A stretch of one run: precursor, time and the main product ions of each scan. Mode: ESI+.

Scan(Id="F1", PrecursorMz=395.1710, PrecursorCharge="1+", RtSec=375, masses=np.array([109.0651, 229.1229, 243.1390, 257.1180, 271.1336, 285.1492, 299.1282, 313.1440, 317.1391, 331.1549, 349.1655, 359.1491, 377.1570, 395.1736]), heights=np.array([359, 453, 343, 401, 476, 471, 480, 403, 615, 656, 427, 548, 785, 999]))

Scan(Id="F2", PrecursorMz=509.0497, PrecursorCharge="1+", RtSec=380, masses=np.array([97.0108, 110.0966, 135.0442, 150.0678, 151.0757, 276.9725, 491.3205]), heights=np.array([50, 105, 45, 396, 137, 999, 119]))

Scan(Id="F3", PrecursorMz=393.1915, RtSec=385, masses=np.array([149.0237, 150.0269, 171.1170, 269.1541, 297.1493, 301.1446, 311.1651, 315.1601, 329.1392, 329.1759, 357.1702, 375.1437, 375.1815, 393.1959]), heights=np.array([752, 693, 396, 526, 405, 427, 408, 496, 395, 722, 664, 391, 921, 999]))

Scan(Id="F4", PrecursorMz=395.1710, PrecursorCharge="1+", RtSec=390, masses=np.array([119.0858, 173.0960, 187.1117, 229.1230, 257.1189, 271.1338, 285.1493, 313.1443, 317.1393, 331.1546, 359.1490, 359.1871, 363.1433, 377.1568]), heights=np.array([693, 652, 646, 684, 637, 852, 628, 657, 864, 999, 708, 626, 653, 967]))

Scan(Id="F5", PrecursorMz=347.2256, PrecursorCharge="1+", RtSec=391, masses=np.array([81.0702, 95.0857, 97.1014, 109.1014, 119.0858, 133.1014, 145.1032, 189.1642, 283.1700, 301.1445, 301.1806, 311.1649, 329.1760, 347.2264]), heights=np.array([87, 130, 82, 82, 116, 80, 94, 95, 109, 76, 87, 82, 163, 999]))

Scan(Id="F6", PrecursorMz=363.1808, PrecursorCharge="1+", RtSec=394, masses=np.array([107.0856, 157.1013, 171.1171, 215.1070, 229.1226, 257.1539, 271.1693, 281.1540, 285.1491, 299.1649, 317.1388, 317.1754, 327.1598, 345.1706]), heights=np.array([330, 363, 377, 329, 322, 394, 319, 359, 439, 636, 332, 585, 601, 999]))

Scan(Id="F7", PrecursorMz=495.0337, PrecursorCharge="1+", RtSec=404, masses=np.array([97.0108, 107.0493, 135.0442, 150.0678, 151.0757, 193.0863, 276.9725]), heights=np.array([194, 43, 61, 404, 83, 57, 999]))

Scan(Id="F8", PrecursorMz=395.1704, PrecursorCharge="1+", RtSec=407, masses=np.array([109.0649, 229.1226, 257.1176, 271.1336, 285.1490, 299.1283, 299.1648, 317.1388, 331.1548, 359.1483, 359.1865, 363.1435, 377.1603, 395.1662]), heights=np.array([469, 532, 533, 548, 530, 470, 471, 603, 540, 458, 457, 469, 639, 999]))

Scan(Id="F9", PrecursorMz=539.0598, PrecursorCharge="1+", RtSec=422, masses=np.array([135.0442, 150.0678, 151.0756, 276.9724]), heights=np.array([41, 342, 120, 999]))

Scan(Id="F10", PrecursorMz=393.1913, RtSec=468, masses=np.array([95.0858, 107.0857, 121.1013, 133.1015, 145.1015, 149.0237, 150.0271, 151.0287, 269.1541, 297.1488, 315.1596, 329.1757, 375.1799, 393.1863]), heights=np.array([384, 447, 393, 377, 405, 999, 983, 521, 389, 422, 609, 385, 650, 535]))

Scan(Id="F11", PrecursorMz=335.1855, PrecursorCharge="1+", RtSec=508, masses=np.array([95.0856, 107.0858, 119.0857, 123.0805, 145.1012, 159.1170, 257.1540, 271.1700, 275.1649, 289.1803, 303.1596, 317.1753, 317.2121, 335.1846]), heights=np.array([174, 200, 189, 172, 183, 177, 255, 228, 176, 275, 201, 419, 193, 999]))

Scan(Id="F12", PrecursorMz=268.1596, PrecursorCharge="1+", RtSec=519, masses=np.array([85.1014, 92.0263, 128.0030, 268.1597]), heights=np.array([65, 999, 102, 786]))

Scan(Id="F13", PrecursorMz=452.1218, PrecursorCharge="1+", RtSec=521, masses=np.array([138.1279, 288.2326, 290.2482, 324.2092, 416.1449, 452.1219]), heights=np.array([999, 57, 245, 48, 60, 957]))

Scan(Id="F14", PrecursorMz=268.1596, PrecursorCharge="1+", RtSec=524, masses=np.array([85.1014, 92.0263, 128.0030, 219.1384, 268.1599]), heights=np.array([58, 999, 106, 115, 838]))

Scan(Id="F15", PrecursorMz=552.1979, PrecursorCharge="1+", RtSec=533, masses=np.array([125.0964, 150.0916, 174.1280, 215.1283, 347.2070, 424.2856, 552.1957]), heights=np.array([43, 64, 42, 464, 56, 999, 230]))

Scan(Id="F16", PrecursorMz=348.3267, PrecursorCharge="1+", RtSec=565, masses=np.array([91.0544, 238.2533, 240.2691, 256.2641, 312.3266, 331.1914, 348.3297]), heights=np.array([393, 18, 45, 221, 59, 21, 999]))

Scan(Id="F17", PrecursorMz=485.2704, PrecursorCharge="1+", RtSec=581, masses=np.array([81.0701, 85.1014, 95.0857, 109.1013, 139.0157, 177.0314, 185.1539, 186.1573, 213.0526, 285.2430, 405.2407, 485.2696]), heights=np.array([41, 44, 66, 40, 357, 47, 65, 53, 62, 999, 139, 51]))

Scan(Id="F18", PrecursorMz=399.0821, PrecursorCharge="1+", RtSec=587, masses=np.array([95.0857, 105.0700, 107.0857, 119.0858, 131.0857, 133.1014, 145.1014, 151.0757, 173.0965, 201.1275, 253.1589, 381.0714, 381.2437, 399.0825]), heights=np.array([144, 138, 147, 210, 138, 171, 191, 137, 178, 156, 178, 183, 228, 999]))

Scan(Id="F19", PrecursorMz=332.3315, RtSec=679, masses=np.array([85.1014, 91.0544, 119.0857, 136.1123, 156.1749, 184.2064, 240.2690, 332.3355]), heights=np.array([25, 536, 28, 366, 22, 22, 142, 999]))

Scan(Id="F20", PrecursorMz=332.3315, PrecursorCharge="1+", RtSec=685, masses=np.array([85.1015, 91.0544, 119.0858, 136.1123, 240.2690, 332.3348]), heights=np.array([28, 541, 26, 360, 162, 999]))

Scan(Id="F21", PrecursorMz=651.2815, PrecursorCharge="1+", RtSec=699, masses=np.array([491.2447, 505.2622, 549.2511, 564.2737, 577.2441, 591.2600, 651.2823]), heights=np.array([282, 64, 83, 999, 53, 49, 653]))

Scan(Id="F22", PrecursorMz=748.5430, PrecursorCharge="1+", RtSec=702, masses=np.array([85.1013, 327.0784, 453.2197, 579.3610, 705.5018]), heights=np.array([114, 627, 372, 383, 999]))

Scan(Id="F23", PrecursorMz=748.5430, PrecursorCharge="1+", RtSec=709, masses=np.array([85.1014, 95.0855, 327.0785, 453.2197, 579.3610, 705.5012]), heights=np.array([131, 46, 480, 331, 343, 999]))

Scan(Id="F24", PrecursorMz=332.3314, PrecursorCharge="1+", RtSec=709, masses=np.array([85.1013, 91.0543, 119.0857, 136.1122, 156.1749, 240.2689, 332.3342]), heights=np.array([25, 498, 55, 331, 26, 137, 999]))

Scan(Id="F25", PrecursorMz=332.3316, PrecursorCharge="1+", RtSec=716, masses=np.array([85.1015, 91.0544, 119.0858, 136.1123, 156.1751, 184.2059, 240.2690, 332.3345]), heights=np.array([27, 518, 60, 347, 32, 22, 156, 999]))

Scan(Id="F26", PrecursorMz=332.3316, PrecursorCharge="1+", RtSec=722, masses=np.array([85.1015, 91.0544, 119.0858, 136.1124, 156.1748, 184.2061, 240.2690, 332.3346]), heights=np.array([26, 488, 69, 328, 34, 21, 144, 999]))

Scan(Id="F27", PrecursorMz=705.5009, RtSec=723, masses=np.array([85.1014, 327.0786, 453.2195, 579.3610, 705.4999]), heights=np.array([212, 999, 540, 571, 941]))

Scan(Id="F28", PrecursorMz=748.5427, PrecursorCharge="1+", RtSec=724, masses=np.array([85.1015, 327.0787, 453.2199, 579.3610, 705.5018]), heights=np.array([115, 599, 344, 357, 999]))

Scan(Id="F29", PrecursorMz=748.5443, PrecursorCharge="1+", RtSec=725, masses=np.array([85.1014, 327.0788, 453.2200, 579.3611, 705.5020]), heights=np.array([134, 548, 353, 423, 999]))

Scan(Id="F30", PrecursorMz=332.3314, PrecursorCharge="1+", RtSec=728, masses=np.array([85.1015, 91.0544, 119.0857, 136.1124, 156.1751, 184.2064, 240.2691, 332.3348]), heights=np.array([22, 483, 81, 324, 35, 25, 144, 999]))

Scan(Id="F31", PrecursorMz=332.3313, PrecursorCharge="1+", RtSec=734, masses=np.array([91.0544, 119.0857, 136.1123, 156.1749, 184.2063, 240.2688, 332.3349]), heights=np.array([564, 92, 329, 51, 35, 151, 999]))

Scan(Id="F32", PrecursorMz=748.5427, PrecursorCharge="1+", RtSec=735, masses=np.array([85.1013, 327.0785, 453.2192, 579.3606, 705.5013]), heights=np.array([120, 639, 378, 439, 999]))

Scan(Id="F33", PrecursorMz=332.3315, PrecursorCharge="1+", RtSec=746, masses=np.array([85.1014, 91.0544, 119.0857, 136.1123, 156.1749, 184.2059, 186.2219, 240.2690, 332.3354]), heights=np.array([31, 515, 136, 320, 62, 39, 23, 175, 999]))

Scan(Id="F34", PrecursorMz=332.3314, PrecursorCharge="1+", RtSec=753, masses=np.array([85.1015, 91.0544, 119.0857, 136.1123, 156.1749, 184.2064, 186.2216, 240.2689, 332.3358]), heights=np.array([29, 513, 145, 313, 66, 44, 32, 148, 999]))

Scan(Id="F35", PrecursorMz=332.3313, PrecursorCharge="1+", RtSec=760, masses=np.array([91.0544, 119.0857, 136.1123, 156.1750, 158.1908, 184.2062, 186.2218, 240.2690]), heights=np.array([999, 286, 615, 158, 41, 100, 59, 305]))

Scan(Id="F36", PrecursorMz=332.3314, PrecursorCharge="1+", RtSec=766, masses=np.array([91.0543, 119.0857, 136.1123, 156.1750, 158.1906, 184.2063, 186.2217, 212.2377, 240.2688, 332.3363]), heights=np.array([499, 155, 290, 81, 27, 58, 30, 23, 169, 999]))

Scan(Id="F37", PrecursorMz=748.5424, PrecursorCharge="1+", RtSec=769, masses=np.array([85.1014, 285.2430, 327.0786, 453.2196, 579.3606, 705.5015]), heights=np.array([124, 72, 594, 332, 380, 999]))

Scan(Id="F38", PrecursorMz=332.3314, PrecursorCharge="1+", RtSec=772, masses=np.array([85.1014, 91.0544, 119.0857, 136.1123, 156.1748, 158.1910, 184.2064, 186.2215, 212.2376, 240.2691]), heights=np.array([59, 999, 396, 620, 176, 49, 124, 87, 42, 294]))

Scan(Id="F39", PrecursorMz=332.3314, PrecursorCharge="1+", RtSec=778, masses=np.array([85.1013, 91.0543, 119.0857, 136.1122, 156.1750, 158.1906, 184.2062, 186.2221, 212.2371, 240.2687]), heights=np.array([42, 999, 381, 576, 196, 67, 132, 74, 47, 322]))

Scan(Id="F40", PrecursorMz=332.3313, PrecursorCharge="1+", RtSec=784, masses=np.array([85.1014, 91.0544, 119.0857, 136.1123, 156.1749, 158.1906, 184.2063, 186.2219, 212.2375, 240.2689]), heights=np.array([45, 999, 397, 561, 243, 69, 163, 103, 57, 318]))

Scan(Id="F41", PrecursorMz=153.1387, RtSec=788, masses=np.array([79.9967, 88.0043, 89.0020, 98.0073, 100.0144, 101.0112, 111.9684, 112.0180, 117.9595, 118.9676, 129.9790, 135.9701, 140.9755, 153.1387]), heights=np.array([85, 73, 999, 315, 99, 216, 123, 778, 295, 46, 57, 177, 109, 165]))

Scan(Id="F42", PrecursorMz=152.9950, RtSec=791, masses=np.array([79.9967, 88.0044, 88.9525, 89.0021, 98.0074, 100.0144, 101.0113, 111.9684, 112.0180, 117.9596, 129.9790, 135.9702, 140.9755, 152.9950]), heights=np.array([74, 146, 158, 999, 413, 189, 96, 745, 661, 290, 352, 156, 94, 92]))

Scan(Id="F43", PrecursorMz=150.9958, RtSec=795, masses=np.array([77.9989, 87.0041, 110.0201, 113.9637, 131.9743]), heights=np.array([210, 999, 295, 558, 286]))

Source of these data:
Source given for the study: environmental samples
Acquired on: Q Exactive
Preparation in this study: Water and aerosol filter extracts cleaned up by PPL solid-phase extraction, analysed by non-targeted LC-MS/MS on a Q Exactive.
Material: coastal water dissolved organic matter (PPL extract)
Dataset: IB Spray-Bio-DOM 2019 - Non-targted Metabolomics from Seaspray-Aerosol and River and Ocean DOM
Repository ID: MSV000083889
